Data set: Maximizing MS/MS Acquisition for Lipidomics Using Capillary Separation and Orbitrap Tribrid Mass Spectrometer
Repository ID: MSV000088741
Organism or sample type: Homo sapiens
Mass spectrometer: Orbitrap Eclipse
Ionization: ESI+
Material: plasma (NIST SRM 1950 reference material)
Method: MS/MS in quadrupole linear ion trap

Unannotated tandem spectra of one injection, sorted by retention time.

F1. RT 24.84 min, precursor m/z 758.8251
strong (>30%): 183.8650
weak (<5%): 125.9320 186.0140 496.3710 497.4190 576.5730

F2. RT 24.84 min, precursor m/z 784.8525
strong (>30%): 86.8900 87.9720 97.9090 105.8660 107.0250 126.9920 128.0680 502.3480 504.4271 522.4350 601.5730
medium (5-30%): 91.9240 95.9470 105.0420 119.8360 186.0260 339.2840 445.3181 520.4620
weak (<5%): 90.0100 103.8900 115.8470 443.2531

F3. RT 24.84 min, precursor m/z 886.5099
strong (>30%): 184.1030 283.0490 502.3481 504.4510
medium (5-30%): 86.0820 94.9681 104.0800 241.9800 265.1301 282.0930 285.9280 340.2130 443.3460 502.8681 558.2350 560.1630 604.6240 626.6141
weak (<5%): 81.0851 83.0190 121.0350 124.9930 162.9791 260.0040 267.9960 283.9780 284.3340 351.9171 365.1530 395.3130 445.3150 491.2981 522.3881 601.5770 603.5211 605.1691

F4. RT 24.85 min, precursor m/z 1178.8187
strong (>30%): 86.0340 184.0520 478.2520 502.3610 503.3280
medium (5-30%): 87.1030 95.0550 104.1230 125.0490 162.9780 197.9981 201.0080 324.9210 338.2170 365.0380 419.1030 443.5100 478.7090 479.3510 480.1991 497.2320 504.1140 504.6050 505.3280 521.2571 524.4581 530.3560 561.2501 576.6710 602.6401 683.0231 734.2571 816.2191 839.4451 1022.5701
weak (<5%): 312.0070

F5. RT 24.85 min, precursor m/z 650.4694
strong (>30%): 184.0341 537.3671 538.2670 593.4070 594.4661
medium (5-30%): 67.0070 81.0490 83.0321 91.1091 92.9921 95.0250 119.0361 121.1551 131.0150 147.0521 177.1870 239.1010 339.3760 482.2310 538.7210 543.1981
weak (<5%): 104.9960 109.9870 123.1050 130.1271 136.1170 201.1720 259.1970 292.3331 394.1900 481.2940 536.1990 536.5870 536.9470 537.7820 568.4440

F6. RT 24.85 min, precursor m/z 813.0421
strong (>30%): 86.0590 184.0750 502.1290 502.4341 503.2681 504.3210 505.3390
medium (5-30%): 71.0060 81.0200 86.9410 105.1270 125.0660 162.8650 240.1630 323.6940 338.0660 363.7710 443.2550 461.8541 503.7990 506.5090 522.2090 523.2300 524.1511 524.5180 525.3401 526.4720 558.0830 561.7650 588.9950 601.6080 605.8600 621.4430 665.8410 684.3910 685.2200

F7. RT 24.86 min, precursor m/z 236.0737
strong (>30%): 95.0471 141.0021 219.0670
medium (5-30%): 56.9781 58.0140 58.9490 102.0950 103.9970 105.0161 179.0430 180.1561
weak (<5%): 121.0230 133.1290

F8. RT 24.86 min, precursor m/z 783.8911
strong (>30%): 86.1150 86.9010 96.0460 97.9910 105.0260 106.9320 127.9200 182.9040 502.4210 504.4270 522.3760 601.5790
medium (5-30%): 185.9580 339.2610 443.3521 445.2860 520.4080
weak (<5%): 89.9510 111.1140 120.0811 258.1220 265.1950

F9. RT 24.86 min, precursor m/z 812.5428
strong (>30%): 184.0000 502.3250
medium (5-30%): 86.0670 124.9680 185.0040 185.9640 187.0011 503.4050 504.4450 505.4230 522.1960 523.1310 754.7800
weak (<5%): 95.1101 443.2750 445.2960 503.0421 630.3430

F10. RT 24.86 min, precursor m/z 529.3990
strong (>30%): 104.0320 184.1720
medium (5-30%): 86.1051 105.1360 185.0750 369.2830 474.3151 495.5870 512.4160
weak (<5%): 347.2810 389.1160 513.1850

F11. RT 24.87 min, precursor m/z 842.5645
strong (>30%): 86.0480 184.0260 659.5200
medium (5-30%): 125.0131 146.8700 267.9280 502.5570 575.5171 586.4271 637.4661 783.3750 783.6840 796.6680
weak (<5%): 104.0631 421.1291 426.2840 478.3350 506.1880 532.2671 562.2060 586.0910 659.9510

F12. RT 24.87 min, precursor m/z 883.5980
strong (>30%): 104.1110 283.1140 284.0381 308.0280 502.3771 604.5261 605.4700 606.5770
medium (5-30%): 86.0270 87.0040 105.0760 109.0460 124.9870 162.8440 184.0360 185.0960 228.0221 267.9561 281.9101 308.3550 309.1400 309.8361 343.1820 444.2040 444.7341 451.0361 500.3070 503.0271 503.4340 504.1600 505.3971 550.2510 582.1870 584.2110 700.4360 701.0101

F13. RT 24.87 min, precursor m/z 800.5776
strong (>30%): 184.0621 502.3370
medium (5-30%): 86.0670 162.9470 185.0360 185.9721 198.0080 381.2881 478.4911 498.2300 503.3951 504.3831 524.3220
weak (<5%): 104.0670 200.0810 365.9850 443.3481 445.3411 502.9800 505.5001 522.4190 560.2180 601.5220 617.6780

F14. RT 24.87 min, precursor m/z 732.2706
strong (>30%): 184.0291
medium (5-30%): 184.9870 186.1070 287.2661 288.3250
weak (<5%): 86.0971 88.1100 286.3030

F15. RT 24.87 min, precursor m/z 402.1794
strong (>30%): 99.0031 99.9140 171.1130 222.1440 224.9880 225.9530 239.1610 240.0840 296.0610 347.1610
medium (5-30%): 54.9990 73.0551 91.0391 129.0210 139.0320 149.0490 150.0660 156.9361 167.0150 185.1240 221.0700 227.2520 228.1070 282.0861 291.0670 295.0161 299.1510 299.9920 313.2300 314.0660 347.6541 385.1720
weak (<5%): 56.9290 73.9020 168.0090 217.2361

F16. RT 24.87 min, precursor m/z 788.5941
strong (>30%): 184.1130 185.0871 186.0771
medium (5-30%): 86.0701 187.0110

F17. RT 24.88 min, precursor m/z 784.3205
strong (>30%): 183.9350
medium (5-30%): 99.9080 127.8310 502.3871 504.4120 522.4270 601.6120
weak (<5%): 99.1320

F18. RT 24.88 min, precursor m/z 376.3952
strong (>30%): 95.0811 109.1270 135.1310 147.0520 149.0320 161.1350 175.1170 266.2550
medium (5-30%): 81.0011 83.0410 84.9701 99.0510 100.0150 102.0590 105.1060 107.0860 119.0681 121.0780 123.1411 132.9940 137.0410 172.2080 184.2191 186.9211 189.1430 200.1230 203.1800 212.1361 215.0970 217.0820 226.2840 228.9630 240.1741 257.2140 280.3380 341.1281

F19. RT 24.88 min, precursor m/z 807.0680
strong (>30%): 184.0800 624.5751
medium (5-30%): 86.0610 146.9070 185.0610 602.5571 623.5150 748.5590

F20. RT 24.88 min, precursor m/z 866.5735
strong (>30%): 104.0960 184.1060 267.9910 345.2280 363.0560 502.3710 504.4131 514.2391 516.3171 604.6580 606.5690
medium (5-30%): 248.9881 266.1601 284.1850 294.1250 307.9661 327.3090 331.3310 343.1360 353.1561 364.8970 443.2071 452.2801 510.0471 512.1240 513.3470 532.3621 554.2790 558.1191 558.4710 584.2350 598.5760 605.5361 697.5291 761.5030 789.5380

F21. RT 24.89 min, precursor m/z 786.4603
strong (>30%): 184.0010 185.0330 185.8860

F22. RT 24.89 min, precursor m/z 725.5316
strong (>30%): 338.3250 542.5350 666.5731
medium (5-30%): 70.9730 85.0360 86.0400 147.0460 337.3240 388.2740 389.3700 584.4910
weak (<5%): 183.9460 520.5400

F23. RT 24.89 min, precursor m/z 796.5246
strong (>30%): 184.0921
medium (5-30%): 86.1021 185.0681 186.1290 198.0820

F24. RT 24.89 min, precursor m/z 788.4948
strong (>30%): 184.0531 185.0980 186.0500
medium (5-30%): 86.0910 87.0701 187.0251 187.9910
weak (<5%): 124.9600

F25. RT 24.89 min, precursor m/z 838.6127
strong (>30%): 184.0790
medium (5-30%): 86.0800 124.9621 147.0041 185.0710 186.1371 655.3651 779.6030
weak (<5%): 104.0591 187.0620 633.5000 656.0710

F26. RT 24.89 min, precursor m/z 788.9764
strong (>30%): 184.0130 185.0300 186.0201
medium (5-30%): 187.1111
weak (<5%): 87.1050 125.0410

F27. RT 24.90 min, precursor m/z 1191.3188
strong (>30%): 184.0690 502.3651
medium (5-30%): 87.1070 104.1050 125.0020 185.1060 198.2390 337.0710 339.2540 364.8940 365.8750 424.1330 443.3650 444.2120 478.1841 478.5781 497.2630 498.3310 502.0010 503.2690 503.6880 504.4350 523.0270 526.4120 536.1450 547.1160 575.5491 601.4750 659.8720 682.1030 684.1871 813.2850 815.5520 816.5380 1098.4470
weak (<5%): 563.5031

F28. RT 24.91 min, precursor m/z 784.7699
strong (>30%): 184.0330
medium (5-30%): 186.0070 523.4171
weak (<5%): 503.3480 505.4280 522.3961 602.6060

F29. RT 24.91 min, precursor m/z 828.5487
strong (>30%): 184.0721 645.5551
medium (5-30%): 86.0160 146.9870 185.0441 623.4921 769.6140
weak (<5%): 286.2620

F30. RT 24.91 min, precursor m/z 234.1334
strong (>30%): 111.0690 155.0001 173.0970 217.0600
medium (5-30%): 55.0600 56.8970 70.9791 82.9410 89.0000 99.1280 101.0150 129.0510 147.0420 198.9901 206.0180
weak (<5%): 93.0530 105.1350 121.9920 127.1250 136.0520 146.0790 150.0080 178.0380 187.9680

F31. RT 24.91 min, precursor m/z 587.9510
strong (>30%): 202.0931 284.1020 335.1830 356.0100 370.3170 370.6920 387.9220 396.7071 397.8540 412.7150 428.1380 429.8410 430.2951 438.9420 454.8100 471.9380 481.5571 482.1420 555.9310
medium (5-30%): 101.9970 227.0850 272.0620 353.8661 357.8110 358.7870 360.0251 371.0610 373.7300 388.3040 395.8010 397.4370 439.8180 447.9990 460.6800 476.0070 545.7980

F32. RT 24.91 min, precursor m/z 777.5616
strong (>30%): 183.9830 594.5651
medium (5-30%): 86.0070 185.0480 207.9720 570.6330 718.4451 777.5710
weak (<5%): 121.0940 592.4990

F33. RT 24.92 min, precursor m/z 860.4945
strong (>30%): 184.1331
medium (5-30%): 86.1030 286.0390 478.3390 502.3221
weak (<5%): 241.7810

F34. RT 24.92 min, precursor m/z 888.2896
strong (>30%): 86.0971 95.0530 292.2300 628.5070
medium (5-30%): 79.0560 80.9940 109.1070 109.9341 111.0711 123.0980 137.9360 152.1850 163.1211 166.1101 184.0560 207.0890 222.1331 244.1150 269.0750 282.1690 282.7841 284.1220 285.0320 287.8761 310.1091 341.2150 342.3841 502.1681 503.1480 503.5290 504.3570 505.4141 590.0341 606.3470 628.1830 628.9640

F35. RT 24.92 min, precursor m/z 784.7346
strong (>30%): 183.8110
medium (5-30%): 105.1200 502.3740 504.4210 522.4350 601.5500
weak (<5%): 95.9420 185.9040

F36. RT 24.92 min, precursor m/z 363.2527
strong (>30%): 56.9990 148.9940 251.0090
medium (5-30%): 95.0100 307.0450
weak (<5%): 71.0421 123.1030 317.8580 345.7060

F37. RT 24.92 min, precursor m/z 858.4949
strong (>30%): 184.0621
medium (5-30%): 86.0840 267.9720 284.0381 345.2650 478.2231 575.4070 575.7501 675.4680
weak (<5%): 248.8680 322.1210 426.2990 479.4911 544.8951 675.8651

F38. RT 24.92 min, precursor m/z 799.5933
strong (>30%): 184.0750
medium (5-30%): 185.0130 186.0280 198.1900 478.1981 502.3051
weak (<5%): 124.9980 740.5250

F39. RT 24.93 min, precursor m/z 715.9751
strong (>30%): 384.7170 426.8320 468.8380 510.9560 578.8920 605.9380
medium (5-30%): 184.1090 356.3891 356.7971 371.4171 382.7520 398.8231 400.0290 400.7570 441.7090 442.2560 467.8151 483.8420 484.8890 494.8610 495.9301 514.5760 514.9110 515.4970 515.9080 521.8500 522.7711 523.8920 536.6120 536.9580 542.9240 549.9480 564.0520 564.9700 579.4280 591.9240

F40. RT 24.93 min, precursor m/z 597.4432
strong (>30%): 485.3710 541.4290
medium (5-30%): 429.3000
